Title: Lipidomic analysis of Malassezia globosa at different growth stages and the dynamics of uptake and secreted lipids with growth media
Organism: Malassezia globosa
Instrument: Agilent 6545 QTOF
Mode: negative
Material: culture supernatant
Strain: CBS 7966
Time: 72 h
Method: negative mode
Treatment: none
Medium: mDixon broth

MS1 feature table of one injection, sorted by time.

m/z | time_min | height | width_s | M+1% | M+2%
128.998 | 13.84 | 1.4e3 | 3 | - | -
335.011 | 13.85 | 1.1e3 | 2 | - | -
192.015 | 13.85 | 9.6e2 | 19 | - | -
459.315 | 13.86 | 1.1e3 | 15 | - | -
103.002 | 13.86 | 2.2e3 | 10 | - | -
1096.861 | 13.87 | 1.0e3 | 6 | 49 | -
1007.900 | 13.88 | 1.1e3 | 6 | - | -
1095.858 | 13.89 | 1.6e3 | 5 | - | -
231.013 | 13.89 | 1.2e3 | 30 | - | -
1008.905 | 13.89 | 1.1e3 | 3 | - | -
119.025 | 13.89 | 1.1e3 | 7 | - | -
160.008 | 13.91 | 1.4e3 | 4 | - | -
262.039 | 13.92 | 9.5e2 | 2 | - | -
156.014 | 13.92 | 1.2e3 | 5 | - | -
163.003 | 13.92 | 1.1e3 | 2 | - | -
443.350 | 13.97 | 9.6e2 | 9 | - | -
247.025 | 13.98 | 2.4e3 | 2 | - | -
201.055 | 13.98 | 9.7e2 | 5 | - | -
221.009 | 13.98 | 9.5e2 | 6 | - | -
146.012 | 13.99 | 2.0e3 | 3 | - | -
132.013 | 13.99 | 1.8e3 | 8 | - | -
116.025 | 13.99 | 1.2e3 | 4 | - | -
118.997 | 14.00 | 9.9e2 | 3 | - | -
159.023 | 14.02 | 9.3e2 | 5 | - | -
218.031 | 14.03 | 1.4e3 | 6 | - | -
219.030 | 14.04 | 1.2e3 | 3 | - | -
230.015 | 14.04 | 9.8e2 | 5 | - | -
246.065 | 14.04 | 1.1e3 | 20 | - | -
219.011 | 14.05 | 1.2e3 | 3 | - | -
148.008 | 14.06 | 1.5e3 | 5 | - | -
170.833 | 14.08 | 1.8e3 | 14 | - | -
145.049 | 14.08 | 9.7e2 | 6 | - | -
104.021 | 14.10 | 1.0e3 | 5 | - | -
201.023 | 14.12 | 2.4e3 | 3 | - | -
219.027 | 14.13 | 1.1e3 | 5 | - | -
134.894 | 14.13 | 1.1e3 | 2 | - | -
501.324 | 14.13 | 9.3e2 | 5 | - | -
207.010 | 14.14 | 1.8e3 | 2 | - | -
172.831 | 14.14 | 1.2e3 | 3 | - | -
109.040 | 14.15 | 9.6e2 | 4 | - | -
608.464 | 14.16 | 1.3e3 | 7 | - | -
116.929 | 14.16 | 1.1e3 | 4 | - | -
235.023 | 14.19 | 1.4e3 | 6 | - | -
233.030 | 14.20 | 1.1e3 | 4 | - | -
143.901 | 14.22 | 2.3e3 | 5 | - | -
335.013 | 14.22 | 1.0e3 | 9 | - | -
173.011 | 14.23 | 1.3e3 | 9 | - | -
160.009 | 14.24 | 1.2e3 | 5 | - | -
231.013 | 14.24 | 1.1e3 | 17 | - | -
220.028 | 14.25 | 1.2e3 | 7 | - | -
176.005 | 14.25 | 9.6e2 | 3 | - | -
128.999 | 14.26 | 1.3e3 | 17 | - | -
185.010 | 14.27 | 9.5e2 | 4 | - | -
161.006 | 14.29 | 1.2e3 | 13 | - | -
451.293 | 14.30 | 1.2e3 | 3 | - | -
189.022 | 14.30 | 9.4e2 | 14 | - | -
202.999 | 14.30 | 9.3e2 | 9 | - | -
116.928 | 14.33 | 1.1e3 | 8 | - | -
177.002 | 14.34 | 1.6e3 | 2 | - | -
102.005 | 14.35 | 1.0e3 | 5 | - | -
190.019 | 14.37 | 1.7e3 | 3 | - | -
176.020 | 14.37 | 1.3e3 | 4 | - | -
218.052 | 14.37 | 1.1e3 | 5 | - | -
262.038 | 14.38 | 1.0e3 | 2 | - | -
529.323 | 14.40 | 1.0e3 | 9 | - | -
416.326 | 14.40 | 9.5e2 | 7 | - | -
1036.995 | 14.43 | 9.3e2 | 22 | - | -
182.988 | 14.43 | 1.3e3 | 11 | - | -
429.287 | 14.45 | 9.7e2 | 3 | - | -
174.828 | 14.45 | 1.2e3 | 2 | - | -
159.020 | 14.48 | 9.9e2 | 2 | - | -
132.923 | 14.48 | 2.0e3 | 4 | - | -
104.021 | 14.48 | 1.0e3 | 7 | - | -
415.321 | 14.49 | 1.1e3 | 2 | - | -
116.928 | 14.51 | 1.3e3 | 6 | - | -
201.056 | 14.51 | 9.4e2 | 5 | - | -
293.180 | 14.51 | 1.4e3 | 4 | - | -
1079.247 | 14.53 | 2.1e3 | 4 | - | -
134.865 | 14.53 | 2.1e3 | 2 | - | -
218.032 | 14.53 | 1.5e3 | 13 | - | -
165.041 | 14.54 | 1.8e3 | 4 | - | -
1080.247 | 14.55 | 1.8e3 | 6 | 100 | 71
1169.263 | 14.55 | 1.3e3 | 5 | 44 | 46
119.025 | 14.55 | 1.2e3 | 3 | - | -
128.999 | 14.55 | 1.4e3 | 6 | - | -
429.304 | 14.55 | 1.1e3 | 18 | - | -
1167.260 | 14.55 | 1.1e3 | 4 | - | -
1078.249 | 14.55 | 1.1e3 | 5 | - | -
239.060 | 14.56 | 1.6e3 | 5 | - | -
1167.270 | 14.56 | 9.3e2 | 3 | - | -
231.012 | 14.56 | 1.3e3 | 3 | - | -
223.028 | 14.58 | 1.3e3 | 5 | - | -
459.315 | 14.58 | 1.1e3 | 17 | - | -
1168.264 | 14.58 | 1.1e3 | 5 | - | -
220.028 | 14.58 | 1.0e3 | 7 | - | -
275.018 | 14.58 | 9.6e2 | 1 | - | -
113.003 | 14.59 | 1.7e3 | 13 | - | -
221.024 | 14.59 | 1.0e3 | 10 | - | -
532.321 | 14.60 | 1.2e3 | 22 | - | -
503.322 | 14.60 | 1.0e3 | 6 | - | -
262.040 | 14.62 | 9.5e2 | 6 | - | -
161.004 | 14.63 | 1.1e3 | 12 | - | -
104.021 | 14.64 | 1.1e3 | 3 | - | -
1033.258 | 14.65 | 1.4e3 | 5 | - | -
220.026 | 14.66 | 1.0e3 | 4 | - | -
230.014 | 14.66 | 9.8e2 | 3 | - | -
200.060 | 14.66 | 1.3e3 | 3 | - | -
128.999 | 14.68 | 1.4e3 | 10 | - | -
1035.261 | 14.68 | 1.1e3 | 5 | 57 | -
145.049 | 14.68 | 9.5e2 | 14 | - | -
142.925 | 14.70 | 1.0e3 | 5 | - | -
957.967 | 14.70 | 9.6e2 | 9 | - | -
116.928 | 14.71 | 1.4e3 | 6 | - | -
175.873 | 14.71 | 1.1e3 | 4 | - | -
218.053 | 14.73 | 1.2e3 | 13 | - | -
201.055 | 14.74 | 1.0e3 | 12 | - | -
161.006 | 14.74 | 9.8e2 | 2 | - | -
107.025 | 14.75 | 9.8e2 | 4 | - | -
149.004 | 14.78 | 1.5e3 | 5 | - | -
265.149 | 14.78 | 1.1e3 | 4 | - | -
168.836 | 14.80 | 1.2e3 | 7 | - | -
175.873 | 14.80 | 9.8e2 | 5 | - | -
218.929 | 14.81 | 1.4e3 | 9 | - | -
461.329 | 14.81 | 1.0e3 | 4 | - | -
206.015 | 14.81 | 1.3e3 | 2 | - | -
429.305 | 14.82 | 1.0e3 | 5 | - | -
235.024 | 14.84 | 1.2e3 | 4 | - | -
105.017 | 14.84 | 2.0e3 | 6 | - | -
284.269 | 14.86 | 1.5e3 | 8 | - | -
250.022 | 14.88 | 1.1e3 | 2 | - | -
176.006 | 14.89 | 1.2e3 | 6 | - | -
159.021 | 14.90 | 1.0e3 | 4 | - | -
461.334 | 14.91 | 9.3e2 | 3 | - | -
221.024 | 14.97 | 1.0e3 | 4 | - | -
220.028 | 15.01 | 1.5e3 | 2 | - | -
248.025 | 15.02 | 2.1e3 | 2 | - | -
218.032 | 15.05 | 1.5e3 | 10 | - | -
281.250 | 15.09 | 1.0e3 | 4 | - | -
139.007 | 15.09 | 1.5e3 | 3 | - | -
219.029 | 15.10 | 1.7e3 | 10 | - | -
234.026 | 15.10 | 1.6e3 | 10 | - | -
219.011 | 15.10 | 1.1e3 | 15 | - | -
176.020 | 15.10 | 1.4e3 | 7 | - | -
128.001 | 15.10 | 1.4e3 | 3 | - | -
221.009 | 15.10 | 1.1e3 | 12 | - | -
145.049 | 15.10 | 9.3e2 | 23 | - | -
148.008 | 15.11 | 1.6e3 | 4 | - | -
529.323 | 15.11 | 1.4e3 | 5 | - | -
532.320 | 15.11 | 1.4e3 | 35 | - | -
230.015 | 15.11 | 1.2e3 | 21 | - | -
462.315 | 15.11 | 1.2e3 | 5 | - | -
135.004 | 15.11 | 9.4e2 | 2 | - | -
246.027 | 15.12 | 1.5e3 | 9 | - | -
503.323 | 15.12 | 1.1e3 | 10 | - | -
417.324 | 15.13 | 2.3e3 | 10 | - | -
989.232 | 15.13 | 1.0e3 | 5 | - | -
443.351 | 15.14 | 1.2e3 | 6 | - | -
565.380 | 15.14 | 1.1e3 | 4 | - | -
429.286 | 15.14 | 9.6e2 | 11 | - | -
1027.867 | 15.14 | 9.6e2 | 12 | - | -
339.201 | 15.14 | 2.1e3 | 9 | - | -
190.019 | 15.14 | 1.8e3 | 4 | - | -
729.617 | 15.14 | 1.7e3 | 11 | - | -
746.615 | 15.14 | 1.4e3 | 11 | - | -
490.319 | 15.14 | 1.1e3 | 9 | - | -
415.324 | 15.14 | 1.1e3 | 6 | - | -
560.330 | 15.14 | 9.8e2 | 8 | - | -
416.325 | 15.14 | 9.7e2 | 8 | - | -
311.170 | 15.15 | 2.3e3 | 9 | - | -
129.021 | 15.15 | 2.3e3 | 10 | - | -
218.014 | 15.15 | 1.6e3 | 2 | - | -
429.304 | 15.15 | 1.2e3 | 13 | - | -
1175.778 | 15.15 | 1.0e3 | 10 | 94 | -
445.319 | 15.15 | 9.8e2 | 12 | - | -
293.179 | 15.16 | 2.2e3 | 10 | - | -
146.012 | 15.16 | 2.1e3 | 7 | - | -
172.831 | 15.16 | 1.3e3 | 4 | - | -
471.382 | 15.16 | 1.2e3 | 9 | - | -
239.060 | 15.16 | 9.7e2 | 11 | - | -
112.007 | 15.17 | 1.7e3 | 7 | - | -
160.009 | 15.17 | 1.1e3 | 14 | - | -
501.308 | 15.17 | 1.1e3 | 8 | - | -
175.021 | 15.17 | 2.1e3 | 7 | - | -
191.016 | 15.17 | 2.0e3 | 6 | - | -
245.029 | 15.18 | 1.1e3 | 8 | - | -
118.996 | 15.19 | 1.2e3 | 3 | - | -
265.149 | 15.19 | 1.2e3 | 15 | - | -
561.490 | 15.19 | 1.1e3 | 6 | - | -
461.330 | 15.19 | 1.2e3 | 8 | - | -
231.013 | 15.20 | 1.2e3 | 7 | - | -
102.005 | 15.20 | 9.3e2 | 24 | - | -
148.008 | 15.21 | 1.5e3 | 4 | - | -
202.999 | 15.21 | 9.9e2 | 4 | - | -
207.010 | 15.21 | 1.7e3 | 5 | - | -
415.320 | 15.21 | 1.3e3 | 11 | - | -
221.025 | 15.22 | 1.1e3 | 3 | - | -
262.039 | 15.22 | 1.0e3 | 10 | - | -
186.957 | 15.22 | 1.5e3 | 2 | - | -
176.019 | 15.24 | 1.2e3 | 3 | - | -
129.002 | 15.25 | 1.3e3 | 6 | - | -
